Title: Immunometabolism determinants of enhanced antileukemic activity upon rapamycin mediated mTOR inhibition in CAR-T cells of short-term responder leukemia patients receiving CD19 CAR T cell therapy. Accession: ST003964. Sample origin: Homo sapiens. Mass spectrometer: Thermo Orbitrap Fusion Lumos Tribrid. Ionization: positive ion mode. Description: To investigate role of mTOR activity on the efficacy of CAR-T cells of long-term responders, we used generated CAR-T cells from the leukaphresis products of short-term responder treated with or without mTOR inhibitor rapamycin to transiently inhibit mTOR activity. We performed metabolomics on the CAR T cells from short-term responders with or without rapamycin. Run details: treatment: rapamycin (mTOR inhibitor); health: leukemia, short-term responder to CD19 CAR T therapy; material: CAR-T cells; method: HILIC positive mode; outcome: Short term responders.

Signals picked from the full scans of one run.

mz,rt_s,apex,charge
181.033,113,1.5e5,-
80.049,114,1.5e6,-
119.060,114,6.1e5,-
372.347,114,3.9e5,1
402.270,114,2.3e5,-
168.983,114,2.3e5,-
126.972,114,1.5e5,-
164.007,114,1.4e5,-
211.993,114,3.8e5,-
648.462,114,3.6e5,1
96.044,114,3.2e5,-
169.966,114,1.9e5,-
139.050,114,1.3e5,-
256.176,115,7.5e5,-
261.131,115,3.0e5,-
725.530,115,2.4e5,-
165.983,115,1.9e5,-
768.552,116,5.4e5,1
99.055,116,3.1e5,-
754.571,116,2.0e5,-
200.145,116,1.8e5,-
796.583,116,1.4e5,-
356.353,116,1.3e5,-
702.542,117,3.1e5,-
102.122,117,1.5e5,-
652.659,117,1.2e5,-
210.009,117,3.8e5,-
624.628,118,1.7e5,-
746.568,118,8.0e5,-
786.680,118,2.6e5,1
650.644,118,1.9e5,1
446.296,118,1.6e5,-
283.175,119,1.1e6,1
356.070,119,1.9e5,-
778.573,119,1.5e5,-
305.158,119,1.2e5,-
300.202,120,1.3e6,1
794.568,120,1.6e5,-
346.132,120,1.5e5,-
146.987,120,1.4e5,-
